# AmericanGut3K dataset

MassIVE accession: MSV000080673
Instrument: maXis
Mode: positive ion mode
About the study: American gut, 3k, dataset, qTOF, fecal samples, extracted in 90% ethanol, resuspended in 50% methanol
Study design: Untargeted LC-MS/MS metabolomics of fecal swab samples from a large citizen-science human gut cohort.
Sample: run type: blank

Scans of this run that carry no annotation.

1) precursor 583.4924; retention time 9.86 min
ProductMz RA
583.4908 100
581.5629 9
581.4734 10
581.3848 5
580.3887 5
572.4246 4
564.5530 5
563.5498 18
559.4877 5
559.0289 4
558.0262 8
551.3651 4
504.1077 4
476.9063 6
413.3893 5
320.3515 4
311.3213 11
310.3156 11
309.3260 6
308.2920 12
296.2591 4
291.2113 5
282.2758 8
280.2649 15
260.9439 5
245.0574 4
228.7901 4
215.1660 4
207.1453 4
175.1331 7
135.0958 4
117.0893 4
85.1004 3

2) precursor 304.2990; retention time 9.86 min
ProductMz RA
304.3018 100
302.3012 6
302.1661 13
212.2358 16
150.9406 7

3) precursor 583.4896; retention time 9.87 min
ProductMz RA
583.4863 100
581.4757 11
581.3906 5
580.5503 5
564.5563 12
563.5522 8
543.0181 7
412.1147 6
331.2166 5
325.3419 6
311.2939 4
310.3137 13
309.3436 6
308.2976 9
300.2561 4
299.3102 8
298.2865 7
297.3014 7
283.2826 9
282.2797 11
281.3002 7
281.2709 6
280.2678 13
246.9199 5
244.1591 5
215.1425 11
186.1253 6
153.1599 4
117.0921 17
90.9772 5
81.0299 9
81.0152 5

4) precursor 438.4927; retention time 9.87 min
ProductMz RA
436.4240 86
436.3063 57
436.2692 57
436.2150 67
435.3306 100
422.3658 55
421.3432 40
378.3172 48
372.1681 57
267.0162 60
241.1531 40
236.0613 50
186.2168 62
145.0819 60
98.9871 52

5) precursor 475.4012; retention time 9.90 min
ProductMz RA
475.4020 100
473.3209 23
473.2707 11
472.4571 4
472.4174 4
472.3658 7
472.3344 9
399.1555 6
392.3016 5
377.8056 4
322.1982 7
307.1910 5
274.1202 5
239.1122 7
224.1224 8
223.1146 9
211.0832 5
195.1683 5
185.1529 8
178.1588 5
173.0238 7
172.0171 11
171.0134 53
165.0590 8
156.0204 5
155.0197 9
153.9983 4
153.0022 18
151.0733 4
138.0068 4
137.0088 11
123.0108 5
121.0973 4
121.0184 18
118.9996 4
116.0502 4

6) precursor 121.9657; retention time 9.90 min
ProductMz RA
122.0669 2
121.9662 100

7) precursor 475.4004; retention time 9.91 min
ProductMz RA
475.3981 100
473.3103 22
472.3306 9
458.3858 6
435.2603 2
419.1937 3
391.3010 7
284.2122 3
277.1378 2
274.1121 4
271.1951 4
243.1117 4
238.0596 3
225.1331 4
224.1197 3
223.1158 4
175.1288 3
172.1163 6
172.0130 10
171.0149 20
153.1651 5
153.0018 27
151.0440 2
148.0266 3
139.0263 4
137.0081 12
121.0152 5
98.9826 3
83.0862 3

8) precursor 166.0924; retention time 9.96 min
ProductMz RA
149.0690 3
126.0872 5
125.0882 8
125.0692 15
124.0868 100
107.0611 5

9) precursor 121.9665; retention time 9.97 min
ProductMz RA
121.9659 100
103.9528 2

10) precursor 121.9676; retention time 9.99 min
ProductMz RA
121.9654 100
95.0579 2

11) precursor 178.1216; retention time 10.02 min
ProductMz RA
178.1240 100
175.2432 8
119.0507 18
107.5546 11
91.0510 5

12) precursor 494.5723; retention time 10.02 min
ProductMz RA
492.5529 83
491.2667 71
479.3809 54
369.0515 86
354.3676 54
337.1418 91
315.2749 74
310.2982 49
286.1849 74
280.2719 51
279.1308 54
270.3101 69
269.3063 63
186.1227 80
184.0874 80
178.0916 63
177.1175 60
175.1508 57
117.0949 69
95.0849 100
87.0419 83

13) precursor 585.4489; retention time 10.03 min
ProductMz RA
585.4458 63
583.9012 36
583.5610 10
583.4866 12
583.3958 100
583.0940 5
582.8776 10
582.5490 5
582.3884 9
582.2192 5
573.7305 4
563.5861 5
563.5369 9
523.6042 6
457.9885 5
360.7401 6
343.1949 5
339.3163 6
327.3250 10
325.3154 4
310.3081 5
287.2038 5
282.2837 6
280.2658 8
273.1843 5
159.1362 4
133.1068 6
131.0775 6
120.0979 6
117.0888 6
101.0969 6
81.0687 5
81.0344 6

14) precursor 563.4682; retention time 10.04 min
ProductMz RA
563.4651 16
561.8621 6
561.7314 8
561.4318 14
561.3193 100
560.5427 7
560.3773 19
522.0749 7
516.3191 5
507.3997 12
494.3531 5
480.9826 7
393.2043 8
367.3792 7
349.7559 5
327.3411 6
310.3126 24
309.3197 5
293.1775 21
283.3100 6
283.2847 8
282.2799 25
281.1369 8
280.2064 7
264.2741 7
238.1191 10
237.1133 38
219.1013 7
210.1143 16
209.1172 13
181.1603 6
181.0558 15
153.0528 6
135.1148 7
125.0623 6
81.0336 7

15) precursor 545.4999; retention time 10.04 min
ProductMz RA
545.5041 100
543.5363 7
543.3786 12
542.5399 5
529.4308 3
520.3458 5
505.9813 3
501.5149 3
497.3236 4
481.9771 5
480.3078 3
479.3101 4
362.2717 3
335.0021 4
315.9871 3
309.2851 5
306.2783 3
293.1077 5
273.6950 5
249.1969 3
178.1328 3
169.0322 5
153.0007 4
117.0867 4
81.0312 8
80.9467 4

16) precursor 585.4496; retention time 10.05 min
ProductMz RA
585.4493 55
583.8947 67
583.6143 7
583.5035 5
583.3878 100
583.2988 6
582.8870 9
582.3846 15
579.0858 5
568.9767 10
563.5470 8
559.8746 5
529.3688 5
527.4091 5
479.2674 5
325.3233 5
311.3268 7
310.3193 7
309.3436 7
305.2221 7
287.1687 6
282.2857 12
280.2603 5
273.1897 6
253.8450 6
246.0777 5
215.1422 6
177.1147 7
158.1226 7
157.1038 7

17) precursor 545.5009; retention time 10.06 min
ProductMz RA
545.5016 100
543.5214 2
543.4313 2
543.3880 5
542.4128 3
531.3104 1
527.5299 2
509.2297 2
505.3329 2
501.5224 1
454.0226 2
430.2922 2
399.3193 3
378.9933 2
363.1605 2
345.2336 1
304.0540 2
302.0003 3
294.2847 2
289.1486 2
277.0645 2
270.3129 1
265.1655 2
260.1192 1
233.1792 3
229.0059 2
215.1575 2
175.1331 2
174.1083 2
157.1019 2
149.0453 2
117.0914 2
107.0502 2
101.0922 1
99.0826 3
91.0490 2

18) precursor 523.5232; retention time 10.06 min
ProductMz RA
523.5183 100
520.5745 6
520.2668 6
513.3531 12
480.3504 6
480.3172 6
478.0980 6
405.2027 9
310.1269 9
303.0589 7
299.3037 8
299.2192 9
297.3014 7
296.2984 8
285.2891 27
285.2631 7
284.2967 8
283.2804 29
283.1723 6
282.3161 6
282.2795 96
281.2914 15
273.1750 7
270.2826 8
269.2678 25
268.2617 98
268.2037 6
267.2812 23
253.1592 8
215.1519 6
209.1278 11
153.1354 8
150.8858 6
137.0096 6
133.0854 8
98.0620 6

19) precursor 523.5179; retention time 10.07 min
ProductMz RA
523.5200 100
521.5799 3
521.2614 4
520.6841 4
520.5836 8
520.3894 3
507.4089 5
506.5074 8
465.2390 3
327.3436 3
310.3102 6
299.3025 12
296.2950 3
285.2929 9
284.2781 3
283.2853 5
282.2790 39
281.2953 4
269.2644 9
268.2632 38
267.2761 3
254.2500 4
243.1794 6
240.2294 5
177.1125 3
117.0899 3
97.0601 3
87.0578 3
81.0307 3

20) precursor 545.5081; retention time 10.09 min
ProductMz RA
545.5058 100
543.4649 3
543.4093 4
543.2982 2
543.0044 4
542.2922 6
532.3810 4
529.5210 3
529.3605 3
527.3457 3
515.7015 3
477.8210 3
476.2050 5
463.6535 4
455.2135 4
446.3163 2
340.3615 3
322.2802 3
297.1700 3
283.2582 3
262.2043 3

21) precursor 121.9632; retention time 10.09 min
ProductMz RA
121.9660 100
107.0942 3
80.0455 3

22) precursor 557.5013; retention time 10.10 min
ProductMz RA
557.5017 100
555.8793 9
555.4269 4
555.3756 9
554.8710 46
554.3768 55
554.2739 3
553.8608 3
541.3939 4
539.3367 3
469.3058 4
413.1480 4
299.0650 3
283.2782 4
281.2688 3
279.2362 4
215.1405 4
198.1264 3
143.1055 3
99.1204 5
89.0597 5
81.0667 2
81.0312 5

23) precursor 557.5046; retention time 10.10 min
ProductMz RA
557.5024 100
555.9175 3
555.8628 3
555.4596 5
555.3763 21
555.3268 4
554.8765 17
554.8224 4
554.4818 3
554.3730 28
554.3213 8
540.4369 3
533.6690 4
493.0042 5
480.1683 3
447.2975 3
411.2845 3
371.0789 3
327.2047 3
322.2580 5
284.2843 4
270.3055 3
257.1039 5
233.1733 3
221.1403 4
173.1268 6
172.0760 3
171.0131 4
161.0819 3
117.0908 6
101.0920 3
89.0577 5
87.0444 3

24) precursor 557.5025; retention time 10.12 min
ProductMz RA
557.5016 100
555.8782 10
555.5652 2
555.4355 7
555.3826 11
554.8762 17
554.7007 4
554.5756 2
554.3770 28
540.3254 2
526.3436 3
525.3423 2
523.4772 3
518.9843 2
515.0004 2
513.3948 3
474.3030 3
461.3658 2
392.0331 3
368.2874 2
351.2375 2
342.2924 2
322.6537 2
321.3169 2
301.0595 2
275.2011 2
267.1711 2
248.1975 3
242.2915 4
187.1463 2
182.8990 4
172.0135 3
155.0655 3
153.0043 2
126.0650 3
87.0457 4

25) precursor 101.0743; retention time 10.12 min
ProductMz RA
101.5183 5
101.2019 4
101.1045 4
101.0712 100
100.0799 11

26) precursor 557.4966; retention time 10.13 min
ProductMz RA
557.5032 100
555.8871 4
555.8327 4
555.3791 17
555.2523 6
554.8724 26
554.5322 3
554.5073 3
554.4186 4
554.3685 38
554.3080 4
553.0126 3
540.7985 4
539.4578 4
537.1340 3
515.3265 4
512.9582 4
512.3372 4
502.3412 4
475.3179 3
473.3565 5
356.0617 3
339.2619 3
301.2769 3
299.2618 5
265.1538 3
257.2472 3
250.2194 3
227.0099 3
203.1068 7
151.1409 5
137.0586 3
134.0873 3
133.0838 4
121.0020 3
87.0442 3

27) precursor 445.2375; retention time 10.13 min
ProductMz RA
445.2391 100
443.4383 6
443.3373 43
442.3400 8
440.2866 4
421.9968 6
400.1972 4
399.2360 19
341.1981 8
327.0066 8
321.1824 4
178.1566 8
174.8704 10
81.0699 6

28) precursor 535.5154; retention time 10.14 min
ProductMz RA
535.5165 41
533.3667 15
533.3268 26
532.4806 7
532.4456 9
532.3939 21
531.2179 5
530.6179 4
524.6966 5
522.0906 6
519.4067 6
507.8239 6
487.3334 10
465.1642 8
367.3877 5
311.2982 7
299.3120 8
299.0626 5
297.2846 17
282.2777 20
281.2679 11
280.2648 100
280.2264 15
279.2822 8
279.2438 4
253.1261 5
252.2207 8
251.2480 5
247.8272 10
216.1462 5
215.9972 7
198.0107 6
194.0583 6
141.1614 7
102.1250 4
99.0777 6

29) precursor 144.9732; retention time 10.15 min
ProductMz RA
131.9611 13
123.9652 3
122.9676 4
121.9657 100

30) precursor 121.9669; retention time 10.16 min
ProductMz RA
121.9656 100
103.9540 1

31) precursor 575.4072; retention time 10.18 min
ProductMz RA
573.4890 46
573.3936 97
573.3638 100
572.3577 16
572.0048 16
561.2290 17
555.4346 16
546.3793 21
539.4363 19
533.5281 25
529.3501 16
491.3214 18
442.2544 18
425.1911 15
419.2275 17
406.3779 36
403.2453 23
385.2266 19
375.2233 16
339.2591 27
325.0800 23
313.3100 17
313.2846 17
240.9871 29
215.1590 25
175.1378 31

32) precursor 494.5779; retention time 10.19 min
ProductMz RA
491.4400 68
489.8050 55
457.4286 65
447.2319 65
437.2088 87
435.2136 100
354.8109 74
338.3049 61
242.2524 74
166.0963 71

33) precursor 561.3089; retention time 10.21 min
ProductMz RA
559.5203 36
559.3817 100
559.3343 11
559.1022 6
558.5150 10
558.4695 3
558.3553 4
515.3162 9
493.0045 4
488.4500 3
476.8289 6
445.2423 5
398.7988 6
377.2956 3
327.3440 4
309.2682 5
201.0014 5
195.1995 4
183.0620 4
85.1064 7

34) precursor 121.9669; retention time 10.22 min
ProductMz RA
121.9660 100
103.9560 5
80.9421 2

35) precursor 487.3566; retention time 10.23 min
ProductMz RA
487.3618 100
485.3596 10
484.4600 9
473.4451 9
471.6548 12
419.9851 9
243.1596 10
236.0644 6
228.2368 4
217.0846 6
206.1938 4
190.1666 7
169.9939 5
149.0938 8
97.1017 9
95.0866 5
90.9813 7

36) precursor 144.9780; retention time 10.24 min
ProductMz RA
131.9609 14
123.9670 2
122.9684 3
121.9657 100

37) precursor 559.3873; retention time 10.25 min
ProductMz RA
559.3829 100
557.5292 7
557.4823 14
557.3614 15
556.5481 9
556.3775 6
526.3510 10
523.0542 8
520.2719 9
518.1275 5
504.3507 9
498.4095 12
490.9884 8
479.3123 7
474.1604 5
457.2737 9
452.1640 11
415.2258 6
323.9637 8
314.6670 18
305.2474 6
302.2151 9
285.2245 7
285.0140 8
282.2848 8
278.2350 6
261.1131 6
212.2594 6
183.0655 10
169.0342 8
143.0740 10
141.1681 11
87.0444 10
85.0986 8

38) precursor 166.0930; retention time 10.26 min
ProductMz RA
166.0957 97
150.9775 5
150.1139 4
126.0956 4
125.0926 15
125.0699 5
124.0865 100
84.0437 5
83.0619 9

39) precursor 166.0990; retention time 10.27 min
ProductMz RA
166.0982 87
150.0692 5
125.0924 8
125.0720 6
124.0871 100
109.0985 9
85.0380 6
83.0589 5

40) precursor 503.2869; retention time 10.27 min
ProductMz RA
501.4402 19
501.3492 100
500.3817 23
485.1915 33
469.2271 28
457.2621 52
457.0818 27
438.1649 24
437.1882 26
353.2313 17
321.2336 16
313.2016 26
291.2107 29
226.9546 33
184.8922 35
180.1076 27
172.1201 29
161.1187 22
